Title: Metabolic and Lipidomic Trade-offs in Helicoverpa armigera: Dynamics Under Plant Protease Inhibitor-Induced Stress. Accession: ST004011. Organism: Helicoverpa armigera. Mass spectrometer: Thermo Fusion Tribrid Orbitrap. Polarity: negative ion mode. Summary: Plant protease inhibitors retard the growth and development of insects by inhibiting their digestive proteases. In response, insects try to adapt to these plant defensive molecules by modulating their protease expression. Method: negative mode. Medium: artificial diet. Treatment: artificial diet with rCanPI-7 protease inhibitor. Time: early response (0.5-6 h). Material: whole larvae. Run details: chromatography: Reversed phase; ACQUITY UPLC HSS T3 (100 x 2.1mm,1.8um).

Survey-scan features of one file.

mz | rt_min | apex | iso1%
520.1833 | 0.71 | 2.4e4 | -
381.1777 | 0.71 | 2.1e4 | -
427.1745 | 0.71 | 2.1e4 | -
373.1148 | 0.71 | 2.0e4 | -
472.1832 | 0.71 | 2.0e4 | -
530.2840 | 0.71 | 2.0e4 | -
298.9435 | 0.71 | 1.9e4 | -
306.1384 | 0.71 | 1.8e4 | -
523.2432 | 0.71 | 1.8e4 | -
319.1038 | 0.71 | 1.8e4 | -
435.1878 | 0.71 | 1.6e4 | -
360.2375 | 0.71 | 1.6e4 | -
387.0943 | 0.71 | 1.5e4 | -
347.1358 | 0.71 | 1.3e4 | -
345.0830 | 0.71 | 1.3e4 | -
356.1220 | 0.71 | 1.2e4 | -
417.2133 | 0.71 | 1.1e4 | -
457.2927 | 0.74 | 8.7e4 | 28
295.1402 | 0.74 | 7.9e4 | -
419.1204 | 0.74 | 7.0e4 | 17
598.2470 | 0.74 | 6.8e4 | 30
431.1562 | 0.74 | 6.8e4 | -
433.1358 | 0.74 | 6.0e4 | -
339.1664 | 0.74 | 5.2e4 | -
574.3468 | 0.74 | 4.2e4 | -
335.1714 | 0.74 | 4.1e4 | -
323.1107 | 0.74 | 4.0e4 | -
537.2927 | 0.74 | 3.9e4 | -
445.1145 | 0.74 | 3.8e4 | -
317.1971 | 0.74 | 3.5e4 | -
365.1814 | 0.74 | 3.2e4 | -
289.1659 | 0.74 | 2.9e4 | -
416.2660 | 0.74 | 2.9e4 | -
437.2034 | 0.74 | 2.8e4 | -
387.1302 | 0.74 | 2.8e4 | -
433.2095 | 0.74 | 2.8e4 | -
369.1159 | 0.74 | 2.3e4 | -
351.1669 | 0.74 | 2.3e4 | -
422.1939 | 0.74 | 2.2e4 | -
281.0282 | 0.74 | 2.1e4 | -
317.1608 | 0.74 | 2.0e4 | -
413.2659 | 0.74 | 1.9e4 | -
273.1347 | 0.74 | 1.8e4 | -
305.1607 | 0.74 | 1.7e4 | -
291.1451 | 0.74 | 1.7e4 | -
482.2878 | 0.74 | 1.7e4 | -
329.1247 | 0.74 | 1.6e4 | -
319.2129 | 0.74 | 1.5e4 | -
314.1974 | 0.74 | 1.5e4 | -
501.3301 | 0.74 | 1.5e4 | -
463.2555 | 0.74 | 1.4e4 | -
429.1899 | 0.74 | 1.4e4 | -
433.2448 | 0.74 | 1.2e4 | -
388.1257 | 0.74 | 1.1e4 | -
398.1093 | 0.74 | 1.1e4 | -
418.2815 | 0.77 | 8.5e4 | 22
491.2869 | 0.77 | 5.9e4 | -
451.1039 | 0.77 | 5.5e4 | 24
275.1867 | 0.77 | 5.4e4 | -
317.0668 | 0.77 | 4.7e4 | -
445.2448 | 0.77 | 4.4e4 | -
464.2773 | 0.77 | 4.0e4 | -
265.9526 | 0.77 | 3.7e4 | -
462.2868 | 0.77 | 3.5e4 | 31
298.0936 | 0.77 | 3.3e4 | -
437.2662 | 0.77 | 2.9e4 | -
332.0776 | 0.77 | 2.5e4 | -
367.1974 | 0.77 | 2.5e4 | -
303.1449 | 0.77 | 2.4e4 | -
365.0339 | 0.77 | 2.4e4 | -
419.1929 | 0.77 | 2.3e4 | -
287.1867 | 0.77 | 2.2e4 | -
286.1663 | 0.77 | 2.2e4 | -
448.2379 | 0.77 | 2.2e4 | 39
353.1824 | 0.77 | 2.0e4 | -
432.2430 | 0.77 | 1.7e4 | -
461.2399 | 0.77 | 1.6e4 | -
465.2262 | 0.77 | 1.5e4 | -
283.1192 | 0.77 | 1.4e4 | -
489.2708 | 0.77 | 1.4e4 | -
255.1240 | 0.77 | 1.3e4 | -
421.2085 | 0.77 | 1.3e4 | -
388.2706 | 0.77 | 1.2e4 | -
430.2815 | 0.77 | 1.1e4 | -
582.2727 | 0.77 | 1.1e4 | -
431.2292 | 0.77 | 1.0e4 | -
393.0984 | 0.80 | 8.3e4 | 25
271.1554 | 0.80 | 6.6e4 | -
331.1397 | 0.80 | 5.8e4 | -
480.1994 | 0.80 | 3.6e4 | -
328.0564 | 0.80 | 3.1e4 | -
339.1815 | 0.80 | 3.1e4 | -
371.2554 | 0.80 | 2.9e4 | -
517.2841 | 0.80 | 2.6e4 | -
361.2228 | 0.80 | 2.5e4 | -
434.1938 | 0.80 | 2.5e4 | -
269.0458 | 0.80 | 2.4e4 | -
398.1317 | 0.80 | 2.2e4 | -
430.2271 | 0.80 | 2.1e4 | -
363.2390 | 0.80 | 1.7e4 | -
342.2285 | 0.80 | 1.4e4 | -
343.1403 | 0.80 | 1.4e4 | -
409.1638 | 0.80 | 1.3e4 | -
315.0876 | 0.80 | 1.2e4 | -
257.1395 | 0.80 | 1.2e4 | -
385.1873 | 0.80 | 1.2e4 | -
496.2745 | 0.80 | 1.2e4 | -
238.0237 | 0.80 | 1.2e4 | -
355.1763 | 0.80 | 1.0e4 | -
385.2349 | 0.80 | 9.5e3 | -
397.1405 | 0.80 | 9.2e3 | -
283.1552 | 0.80 | 9.1e3 | -
403.2703 | 0.83 | 6.9e4 | 23
447.2603 | 0.83 | 6.9e4 | 25
941.5124 | 0.83 | 5.1e4 | 54
303.2175 | 0.83 | 3.7e4 | -
506.2530 | 0.83 | 3.5e4 | -
359.2073 | 0.83 | 2.9e4 | -
612.3165 | 0.83 | 2.7e4 | 48
309.0232 | 0.83 | 2.0e4 | -
357.1929 | 0.83 | 1.9e4 | -
524.2639 | 0.83 | 1.5e4 | -
299.0566 | 0.83 | 1.4e4 | -
558.3406 | 0.83 | 1.3e4 | -
383.2553 | 0.83 | 1.3e4 | -
297.1711 | 0.83 | 1.2e4 | -
266.0759 | 0.83 | 1.2e4 | -
359.1710 | 0.83 | 1.1e4 | -
275.1502 | 0.83 | 1.1e4 | -
494.3130 | 0.86 | 9.1e4 | 24
323.1868 | 0.86 | 7.3e4 | 16
299.1868 | 0.86 | 5.9e4 | 16
594.3057 | 0.86 | 5.1e4 | 27
510.2841 | 0.86 | 4.2e4 | 25
643.3346 | 0.86 | 2.9e4 | -
497.1565 | 0.86 | 2.7e4 | -
411.1793 | 0.86 | 2.7e4 | -
497.2766 | 0.86 | 2.5e4 | -
347.0877 | 0.86 | 2.3e4 | -
281.0459 | 0.86 | 1.7e4 | -
525.2585 | 0.86 | 1.6e4 | -
322.1137 | 0.86 | 1.3e4 | -
329.2511 | 0.86 | 1.3e4 | -
405.2495 | 0.86 | 1.2e4 | -
609.2692 | 0.86 | 1.2e4 | -
401.2547 | 0.86 | 1.2e4 | -
477.2713 | 0.86 | 1.0e4 | -
408.2524 | 0.86 | 9.8e3 | -
401.2181 | 0.86 | 9.8e3 | -
598.3373 | 0.89 | 6.7e4 | 32
508.3284 | 0.89 | 6.6e4 | 25
484.3032 | 0.89 | 5.3e4 | -
522.2592 | 0.89 | 2.8e4 | -
330.2312 | 0.89 | 2.5e4 | -
519.2814 | 0.89 | 2.4e4 | -
269.1397 | 0.89 | 2.3e4 | -
463.1617 | 0.89 | 2.3e4 | -
269.1760 | 0.89 | 2.3e4 | -
443.2283 | 0.89 | 2.1e4 | -
697.4311 | 0.89 | 2.0e4 | -
565.1442 | 0.89 | 1.9e4 | -
373.2231 | 0.89 | 1.8e4 | -
405.2049 | 0.89 | 1.7e4 | -
488.2423 | 0.89 | 1.6e4 | -
542.3705 | 0.89 | 1.5e4 | -
582.2514 | 0.89 | 1.5e4 | -
403.1661 | 0.89 | 1.4e4 | -
439.2462 | 0.89 | 1.3e4 | -
505.3026 | 0.89 | 1.2e4 | -
403.2340 | 0.89 | 1.2e4 | -
465.2712 | 0.89 | 1.1e4 | -
417.2499 | 0.89 | 1.1e4 | -
503.2269 | 0.89 | 1.1e4 | -
559.3861 | 0.89 | 1.0e4 | -
393.1900 | 0.89 | 1.0e4 | -
437.2311 | 0.89 | 9.3e3 | -
369.2287 | 0.89 | 9.3e3 | -
315.2179 | 0.92 | 7.0e4 | 18
473.2759 | 0.92 | 6.1e4 | 26
312.0814 | 0.92 | 5.1e4 | -
661.4918 | 0.92 | 4.6e4 | 38
657.4595 | 0.92 | 4.5e4 | 36
362.1724 | 0.92 | 4.0e4 | -
985.5025 | 0.92 | 3.7e4 | 56
506.2852 | 0.92 | 3.3e4 | -
532.2897 | 0.92 | 3.0e4 | -
415.2103 | 0.92 | 2.8e4 | -
395.2203 | 0.92 | 2.8e4 | -
299.1978 | 0.92 | 2.5e4 | -
548.2637 | 0.92 | 2.3e4 | -
371.2075 | 0.92 | 2.2e4 | -
411.2390 | 0.92 | 2.2e4 | -
487.2534 | 0.92 | 2.0e4 | -
414.2499 | 0.92 | 1.6e4 | -
305.1759 | 0.92 | 1.6e4 | -
509.2848 | 0.92 | 1.6e4 | -
655.4439 | 0.92 | 1.5e4 | -
423.3037 | 0.92 | 1.5e4 | -
289.1810 | 0.92 | 1.4e4 | -
309.1316 | 0.92 | 1.4e4 | -
